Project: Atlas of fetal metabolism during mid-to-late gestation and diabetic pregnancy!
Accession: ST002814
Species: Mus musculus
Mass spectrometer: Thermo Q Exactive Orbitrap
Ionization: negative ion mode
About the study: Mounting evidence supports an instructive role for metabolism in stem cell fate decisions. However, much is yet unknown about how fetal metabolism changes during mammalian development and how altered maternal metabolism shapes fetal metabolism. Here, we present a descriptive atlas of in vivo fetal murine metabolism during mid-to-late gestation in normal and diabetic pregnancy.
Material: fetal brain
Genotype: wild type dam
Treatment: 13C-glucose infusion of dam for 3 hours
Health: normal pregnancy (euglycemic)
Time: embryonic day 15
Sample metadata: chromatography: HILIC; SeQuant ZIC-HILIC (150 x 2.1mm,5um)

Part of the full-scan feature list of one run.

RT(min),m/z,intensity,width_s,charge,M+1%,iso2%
6.12,184.8929,3.7e4,205,-,-,-
6.12,294.0873,3.7e4,15,-,-,-
6.12,520.2648,3.6e4,12,-,-,-
6.12,333.9944,3.4e4,15,-,-,-
6.12,238.0065,3.4e4,22,-,-,-
6.12,94.9545,3.2e4,73,-,-,-
6.12,220.0818,3.0e4,31,-,-,-
6.12,378.1033,2.9e4,22,-,-,-
6.12,182.9763,2.0e4,123,-,-,-
6.12,244.1184,1.7e4,38,-,-,-
6.17,363.1530,9.0e4,22,-,-,-
6.17,339.1915,7.5e4,19,-,-,-
6.17,502.2759,6.6e4,19,1,25,-
6.17,120.0652,3.7e4,22,-,-,-
6.17,152.5333,3.6e4,25,-,-,-
6.17,361.1245,3.1e4,44,-,-,-
6.17,304.0797,2.8e4,15,-,-,-
6.17,361.1738,2.6e4,15,-,-,-
6.17,338.0028,2.4e4,15,-,-,-
6.17,162.0395,2.3e4,57,-,-,-
6.17,324.0567,2.1e4,22,-,-,-
6.23,164.0375,1.9e5,19,-,-,-
6.23,309.0457,1.5e5,22,1,17,-
6.23,135.0459,8.9e4,22,-,-,-
6.23,135.0695,8.0e4,31,-,-,-
6.23,160.0966,7.2e4,25,-,-,-
6.23,326.0722,6.9e4,28,-,-,-
6.23,331.0698,5.0e4,25,-,-,-
6.23,252.0653,4.8e4,31,-,-,-
6.23,356.0648,4.4e4,19,-,-,-
6.23,159.0398,3.9e4,22,-,-,-
6.23,279.0523,3.8e4,25,-,-,-
6.23,204.0869,3.4e4,22,-,-,-
6.23,330.0664,3.3e4,25,-,-,-
6.23,524.2579,3.2e4,15,-,-,-
6.23,135.0355,2.6e4,22,-,-,-
6.23,356.1192,2.4e4,15,-,-,-
6.23,135.0070,2.3e4,22,-,-,-
6.23,500.2962,2.1e4,12,-,-,-
6.23,326.0615,1.8e4,16,-,-,-
6.23,101.0340,1.5e4,16,-,-,-
6.28,220.1182,2.1e5,25,1,11,-
6.28,158.1174,1.2e5,25,-,-,-
6.28,73.0281,1.2e5,31,-,-,-
6.28,99.0437,9.6e4,25,-,-,-
6.28,262.1291,9.1e4,19,-,-,-
6.28,362.1019,8.1e4,22,-,-,-
6.28,327.1587,7.8e4,28,-,-,-
6.28,211.0385,6.0e4,31,-,-,-
6.28,203.1029,5.6e4,25,-,-,-
6.28,273.0280,4.8e4,25,-,-,-
6.28,383.2027,4.5e4,16,-,-,-
6.28,345.1030,4.4e4,19,-,-,-
6.28,135.0244,4.3e4,19,-,-,-
6.28,178.1075,4.2e4,22,-,-,-
6.28,225.0372,3.6e4,16,-,-,-
6.28,160.0602,2.6e4,44,-,-,-
6.28,184.9514,2.5e4,123,-,-,-
6.28,201.1236,2.4e4,22,-,-,-
6.28,258.0740,2.1e4,22,-,-,-
6.28,232.0930,1.9e4,28,-,-,-
6.28,205.1588,1.6e4,35,-,-,-
6.28,345.0667,1.5e4,22,-,-,-
6.33,383.1131,1.9e5,22,1,14,-
6.33,365.1193,1.5e5,19,1,14,-
6.33,141.0155,1.0e5,28,-,-,-
6.33,347.1089,9.4e4,16,-,-,-
6.33,245.1136,9.3e4,25,-,-,-
6.33,135.0109,8.6e4,22,-,-,-
6.33,185.0057,7.4e4,28,-,-,-
6.33,182.9564,5.8e4,63,-,-,-
6.33,347.0576,5.7e4,22,-,-,-
6.33,353.1560,3.3e4,13,-,-,-
6.33,334.1975,3.3e4,19,-,-,-
6.33,364.1353,3.0e4,13,-,-,-
6.33,224.9983,2.8e4,22,-,-,-
6.33,236.0768,2.4e4,19,-,-,-
6.33,206.1022,2.3e4,19,-,-,-
6.33,193.0344,2.0e4,16,-,-,-
6.33,290.0679,1.9e4,19,-,-,-
6.33,208.0455,1.6e4,34,-,-,-
6.33,372.1133,1.5e4,25,-,-,-
6.33,101.0119,1.5e4,22,-,-,-
6.33,160.0239,1.4e4,25,-,-,-
6.38,103.0023,1.2e5,29,-,-,-
6.38,182.9346,9.6e4,13,-,-,-
6.38,315.0925,5.5e4,19,-,-,-
6.38,152.9945,4.7e4,22,-,-,-
6.38,195.0740,4.5e4,25,-,-,-
6.38,94.9915,2.7e4,44,-,-,-
6.38,287.0681,2.4e4,16,-,-,-
6.38,316.0957,2.3e4,13,-,-,-
6.38,166.0761,2.2e4,34,-,-,-
6.38,175.0237,2.2e4,25,-,-,-
6.38,350.1084,2.0e4,16,-,-,-
6.38,287.0648,1.8e4,16,-,-,-
6.38,173.1166,1.7e4,13,-,-,-
6.38,384.1801,1.5e4,13,-,-,-
6.38,160.9482,1.3e4,25,-,-,-
6.43,133.0129,1.8e5,26,-,-,-
6.43,182.9910,1.0e5,72,-,-,-
6.43,355.0512,6.8e4,22,-,-,-
6.43,325.0405,3.7e4,29,-,-,-
6.43,173.0811,3.5e4,26,-,-,-
6.43,347.0250,3.3e4,50,-,-,-
6.43,323.0786,3.0e4,19,-,-,-
6.43,154.0166,2.2e4,19,-,-,-
6.43,238.0497,2.1e4,32,-,-,-
6.43,479.0778,2.0e4,19,-,-,-
6.43,192.0868,1.8e4,16,-,-,-
6.43,361.0063,1.7e4,13,-,-,-
6.43,210.0796,1.2e4,22,-,-,-
6.49,303.0577,1.5e5,19,-,-,-
6.49,437.0693,8.5e4,16,-,-,-
6.49,267.0247,7.9e4,16,-,-,-
6.49,182.8990,7.0e4,53,-,-,-
6.49,413.0707,5.8e4,16,-,-,-
6.49,455.0795,4.7e4,16,-,-,-
6.49,341.0367,4.1e4,16,-,-,-
6.49,403.0277,4.1e4,19,-,-,-
6.49,197.0212,3.6e4,22,-,-,-
6.49,419.0078,3.1e4,13,-,-,-
6.49,331.0527,2.3e4,13,-,-,-
6.49,178.0710,2.1e4,16,-,-,-
6.49,298.9128,2.1e4,19,-,-,-
6.49,188.9383,2.0e4,22,-,-,-
6.49,332.1247,2.0e4,13,-,-,-
6.49,283.0293,1.9e4,13,-,-,-
6.49,374.0583,1.8e4,13,-,-,-
6.49,157.0106,1.6e4,22,-,-,-
6.54,359.0474,2.2e5,26,1,13,-
6.54,377.0579,8.8e4,26,-,-,-
6.54,165.0329,6.5e4,22,-,-,-
6.54,357.0318,6.2e4,22,-,-,-
6.54,184.9326,3.7e4,81,-,-,-
6.54,435.0532,3.4e4,16,-,-,-
6.54,94.9691,3.1e4,81,-,-,-
6.54,168.0172,3.0e4,19,-,-,-
6.54,166.0302,2.3e4,91,-,-,-
6.54,156.9419,2.0e4,16,-,-,-
6.54,253.0924,1.9e4,19,-,-,-
6.54,184.9534,1.9e4,29,-,-,-
6.54,400.0909,1.7e4,19,-,-,-
6.54,78.9573,1.6e4,16,-,-,-
6.54,166.9562,1.5e4,13,-,-,-
6.54,164.9539,1.4e4,25,-,-,-
6.60,307.0665,1.1e5,32,-,-,-
6.60,142.9159,1.0e5,20,-,-,-
6.60,258.9818,6.9e4,20,-,-,-
6.60,260.9798,6.4e4,29,-,-,-
6.60,205.0367,4.5e4,16,-,-,-
6.60,333.0681,4.3e4,16,-,-,-
6.60,272.0539,3.9e4,23,-,-,-
6.60,378.0967,3.4e4,29,-,-,-
6.60,94.9917,2.6e4,20,-,-,-
6.60,161.0556,1.8e4,22,-,-,-
6.65,140.9179,8.8e4,20,-,-,-
6.65,252.9348,8.3e4,26,-,-,-
6.65,254.9326,8.2e4,29,-,-,-
6.65,246.9466,7.3e4,16,-,-,-
6.65,248.9446,6.4e4,16,-,-,-
6.65,196.0734,6.3e4,16,-,-,-
6.65,239.1143,5.6e4,23,-,-,-
6.65,403.5545,5.4e4,23,-,-,-
6.65,268.9299,5.0e4,16,-,-,-
6.65,808.1171,4.8e4,16,-,-,-
6.65,411.0812,4.6e4,20,-,-,-
6.65,303.0012,4.6e4,16,-,-,-
6.65,224.0119,4.4e4,13,-,-,-
6.65,254.6971,4.2e4,22,-,-,-
6.65,332.8588,3.2e4,16,-,-,-
6.65,224.9789,2.8e4,13,-,-,-
6.65,184.9893,2.8e4,16,-,-,-
6.65,134.9598,1.6e4,91,-,-,-
6.70,254.8814,2.0e5,23,-,-,-
6.70,271.9594,1.1e5,23,-,-,-
6.70,269.9614,1.1e5,23,-,-,-
6.70,312.9077,8.4e4,16,-,-,-
6.70,330.9184,6.5e4,13,-,-,-
6.70,132.8665,6.0e4,47,-,-,-
6.70,96.9580,6.0e4,19,-,-,-
6.70,357.0667,5.4e4,47,-,-,-
6.70,282.1189,4.0e4,38,-,-,-
6.70,162.8379,3.8e4,23,-,-,-
6.70,170.8321,3.4e4,19,-,-,-
6.70,136.8761,3.1e4,13,-,-,-
6.70,74.9605,2.8e4,13,-,-,-
6.70,265.0020,2.8e4,19,-,-,-
6.70,288.9561,2.7e4,13,-,-,-
6.70,290.9540,2.3e4,16,-,-,-
6.76,252.8835,2.0e5,23,-,-,-
6.76,187.0908,1.5e5,26,-,-,-
6.76,92.9266,1.4e5,23,-,-,-
6.76,94.9237,1.1e5,23,-,-,-
6.76,227.0849,9.6e4,38,-,-,-
6.76,269.0150,6.1e4,19,-,-,-
6.76,267.0176,5.0e4,16,-,-,-
6.76,134.8637,4.2e4,34,-,-,-
6.76,325.0940,4.2e4,20,-,-,-
6.76,152.8824,3.7e4,13,-,-,-
6.76,379.0150,3.3e4,26,-,-,-
6.76,358.1249,2.9e4,23,-,-,-
6.76,330.8606,2.9e4,16,-,-,-
6.76,227.0419,2.6e4,19,-,-,-
6.76,255.8810,2.3e4,13,-,-,-
6.76,406.9015,1.9e4,20,-,-,-
6.81,286.9114,1.9e5,19,-,-,-
6.81,225.0647,1.7e5,19,-,-,-
6.81,220.0574,1.6e5,16,1,24,28
6.81,326.0641,1.6e5,16,-,-,-
6.81,305.0443,1.5e5,35,-,-,-
6.81,381.0304,1.3e5,41,-,-,-
6.81,118.0146,1.1e5,25,-,-,-
6.81,174.0396,9.1e4,32,-,-,-
6.81,285.0449,8.7e4,19,-,-,-
6.81,288.9085,7.9e4,23,-,-,-
6.81,118.0444,7.7e4,19,-,-,-
6.81,288.9922,7.7e4,16,-,-,-
6.81,227.0048,7.6e4,28,-,-,-
6.81,290.9903,7.4e4,16,-,-,-
6.81,304.0153,7.2e4,19,-,-,-
6.81,238.9601,7.2e4,13,-,-,-
6.81,363.0218,7.1e4,19,-,-,-
6.81,196.0639,6.5e4,23,-,-,-
6.81,236.9623,6.3e4,13,-,-,-
6.81,371.1353,5.6e4,13,-,-,-
6.81,222.0644,5.5e4,16,-,-,-
6.81,390.9806,5.4e4,19,-,-,-
6.81,364.9841,5.3e4,32,-,-,-
6.81,381.0834,5.1e4,13,-,-,-
6.81,280.1030,5.0e4,19,-,-,-
6.81,96.9788,5.0e4,19,-,-,-
6.81,306.0122,4.9e4,16,-,-,-
6.81,96.9429,4.7e4,25,-,-,-
6.81,572.0788,4.7e4,19,-,-,-
6.81,227.1028,4.7e4,94,-,-,-
6.81,211.9305,4.6e4,19,-,-,-
6.81,369.0840,4.4e4,28,-,-,-
6.81,184.0808,4.2e4,26,-,-,-
6.81,211.0826,4.0e4,19,-,-,-
6.81,188.0666,3.6e4,16,-,-,-
6.81,186.0873,3.1e4,19,-,-,-
6.81,373.0981,3.0e4,19,-,-,-
6.81,420.1077,3.0e4,13,-,-,-
6.87,247.0398,2.3e5,19,-,-,-
6.87,246.0462,2.1e5,41,-,-,-
6.87,244.0223,1.9e5,22,-,-,-
6.87,319.0027,1.9e5,19,-,-,-
6.87,290.0877,1.8e5,19,-,-,-
6.87,195.0094,1.8e5,13,-,-,-
6.87,321.0006,1.8e5,19,-,-,-
6.87,242.0333,1.8e5,19,-,-,-
6.87,144.0051,1.5e5,28,-,-,-
6.87,178.0055,1.5e5,19,-,-,-
6.87,185.0113,1.4e5,19,-,-,-
6.87,308.1149,1.4e5,16,-,-,-
6.87,247.0496,1.4e5,19,-,-,-
6.87,209.9332,1.2e5,19,-,-,-
6.87,249.0562,1.1e5,19,-,-,-
6.87,318.0116,8.3e4,16,-,-,-
6.87,114.0295,8.0e4,16,-,-,-
6.87,344.0745,7.7e4,16,-,-,-
6.87,418.1113,7.4e4,22,-,-,-
6.87,246.0194,7.3e4,19,-,-,-
6.87,210.0327,7.2e4,28,-,-,-
6.87,248.0436,6.8e4,16,-,-,-
6.87,214.9955,6.8e4,28,-,-,-
6.87,295.0548,6.7e4,13,-,-,-
6.87,154.0263,6.7e4,13,-,-,-
6.87,311.1079,6.5e4,16,-,-,-
6.87,274.1768,6.4e4,19,-,-,-
6.87,321.0480,6.4e4,19,-,-,-
6.87,250.0498,6.1e4,16,-,-,-
6.87,201.8011,5.5e4,13,-,-,-
6.87,311.0323,5.4e4,13,-,-,-
6.87,139.9833,5.2e4,16,-,-,-
6.87,222.0238,4.9e4,12,-,-,-
6.87,250.0596,4.8e4,19,-,-,-
6.87,249.0470,4.6e4,16,-,-,-
6.87,313.0035,4.2e4,31,-,-,-
6.87,344.1092,4.1e4,16,-,-,-
6.87,306.1496,3.9e4,12,-,-,-
6.87,318.0635,3.8e4,21,-,-,-
6.87,279.0664,3.6e4,12,-,-,-
6.87,382.9948,3.5e4,19,-,-,-
6.87,207.0332,3.4e4,31,-,-,-
6.87,228.9545,3.3e4,32,-,-,-
6.87,366.0562,3.3e4,13,-,-,-
6.87,382.0620,3.2e4,25,-,-,-
6.87,146.0164,3.1e4,16,-,-,-
6.87,208.0454,3.0e4,28,-,-,-
6.87,191.0662,3.0e4,13,-,-,-
6.87,228.9809,2.9e4,25,-,-,-
6.87,215.0553,2.7e4,148,-,-,-
6.87,212.9276,2.7e4,13,-,-,-
6.92,195.0783,2.3e5,21,-,-,-
6.92,74.0234,2.1e5,22,-,-,-
6.92,300.1293,2.0e5,19,1,21,-
6.92,385.1151,1.9e5,15,1,27,-
6.92,72.0077,1.8e5,22,-,-,-
6.92,431.1033,1.7e5,22,-,-,-
6.92,276.0944,1.6e5,19,-,-,-
6.92,395.0116,1.4e5,15,-,-,-
6.92,300.0013,1.0e5,16,-,-,-
6.92,328.1241,9.4e4,19,-,-,-
6.92,245.0943,7.5e4,12,-,-,-
6.92,384.1191,7.0e4,12,-,-,-
6.92,209.0656,6.8e4,22,-,-,-
6.92,278.0627,6.3e4,12,-,-,-
6.92,329.1378,5.3e4,12,-,-,-
6.92,174.0073,4.7e4,19,-,-,-
6.92,343.0502,4.6e4,21,-,-,-
6.92,176.0554,4.3e4,25,-,-,-
6.92,429.1399,3.7e4,13,-,-,-
6.92,140.0315,3.6e4,12,-,-,-
6.92,247.0035,3.2e4,25,-,-,-
6.92,248.0706,3.1e4,15,-,-,-
6.92,171.0764,3.1e4,19,-,-,-
6.92,182.9300,3.0e4,34,-,-,-
6.97,391.1088,2.1e5,12,-,-,-
6.97,194.9787,2.0e5,15,-,-,-
6.97,136.8903,1.8e5,18,-,-,-
6.97,149.0442,1.7e5,21,-,-,-
6.97,377.0012,1.7e5,18,-,-,-
6.97,118.0154,1.7e5,15,-,-,-
6.97,118.0453,1.5e5,18,-,-,-
6.97,381.0716,1.1e5,21,-,-,-
6.97,366.1202,1.1e5,21,-,-,-
6.97,116.9272,1.1e5,15,-,-,-
6.97,256.0491,1.1e5,28,-,-,-
6.97,195.0572,9.6e4,27,-,-,-
6.97,226.9581,9.5e4,34,-,-,-
6.97,449.1138,9.4e4,18,-,-,-
6.97,158.0423,9.3e4,15,-,-,-
6.97,321.0968,8.6e4,25,-,-,-
6.97,298.0280,8.3e4,15,-,-,-
6.97,245.0064,7.7e4,34,-,-,-
6.97,405.1244,7.3e4,12,-,-,-
6.97,302.0724,6.5e4,18,-,-,-
6.97,119.0467,6.3e4,18,-,-,-
6.97,405.0877,6.2e4,12,-,-,-
6.97,229.0827,5.0e4,28,-,-,-
6.97,219.0359,5.0e4,19,-,-,-
6.97,118.0671,4.6e4,21,-,-,-
6.97,413.1098,4.3e4,15,-,-,-
6.97,421.0274,4.0e4,15,-,-,-
7.02,443.1203,2.2e5,18,1,19,-
7.02,375.1529,2.2e5,12,-,-,-
7.02,115.0023,2.1e5,31,-,-,-
7.02,242.0792,1.9e5,18,-,-,-
7.02,223.0492,1.7e5,15,-,-,-
7.02,401.0564,1.6e5,31,-,-,-
7.02,118.0651,1.3e5,18,-,-,-
7.02,177.0394,1.0e5,24,-,-,-
7.02,218.0421,9.4e4,21,-,-,-
7.02,201.0702,7.9e4,27,-,-,-
7.02,227.0357,7.0e4,38,-,-,-
7.02,198.0603,6.7e4,18,-,-,-
7.02,442.1244,6.3e4,12,-,-,-
7.02,398.0979,6.1e4,15,-,-,-
7.02,386.0934,5.8e4,18,-,-,-
7.02,375.1136,5.6e4,21,-,-,-
7.02,217.1185,4.7e4,18,-,-,-
7.02,229.1296,4.7e4,12,-,-,-
7.02,433.1116,4.6e4,12,-,-,-
7.02,395.0629,4.2e4,15,-,-,-
7.02,487.1462,3.4e4,15,-,-,-
7.02,253.0308,2.9e4,12,-,-,-
7.07,304.1339,2.2e5,15,-,-,-
7.07,297.9721,1.5e5,12,-,-,-
7.07,194.9752,1.4e5,15,-,-,-
7.07,79.9548,1.2e5,30,-,-,-
7.07,123.9667,1.1e5,36,-,-,-
7.07,190.0313,6.9e4,18,-,-,-
7.07,195.0620,5.9e4,18,-,-,-
7.07,195.0860,4.9e4,18,-,-,-
7.07,185.0273,3.3e4,50,-,-,-
7.12,282.0509,1.4e5,15,-,-,-
7.12,231.0979,1.3e5,24,-,-,-
7.12,226.0477,1.2e5,21,-,-,-
7.12,182.9882,1.1e5,40,-,-,-
7.12,183.0292,1.0e5,41,-,-,-
7.12,88.0467,9.0e4,9,-,-,-
7.12,383.0988,8.9e4,15,-,-,-
7.12,299.1007,7.4e4,18,-,-,-
7.12,369.0665,7.3e4,27,-,-,-
7.12,334.0807,6.5e4,12,-,-,-
7.12,306.0857,6.1e4,15,-,-,-
7.12,389.1195,5.7e4,18,-,-,-
7.12,152.9945,5.6e4,12,-,-,-
7.12,78.9573,5.1e4,33,-,-,-
7.12,195.0318,4.1e4,15,-,-,-
7.12,88.0026,3.9e4,81,-,-,-
7.17,152.0428,1.5e5,27,-,-,-
7.17,314.0182,1.0e5,21,-,-,-
7.17,341.1493,5.9e4,30,-,-,-
7.17,159.0650,5.5e4,27,-,-,-
7.22,130.0758,1.5e5,21,-,-,-
7.22,320.0649,1.4e5,18,-,-,-
7.22,279.0762,1.4e5,18,-,-,-
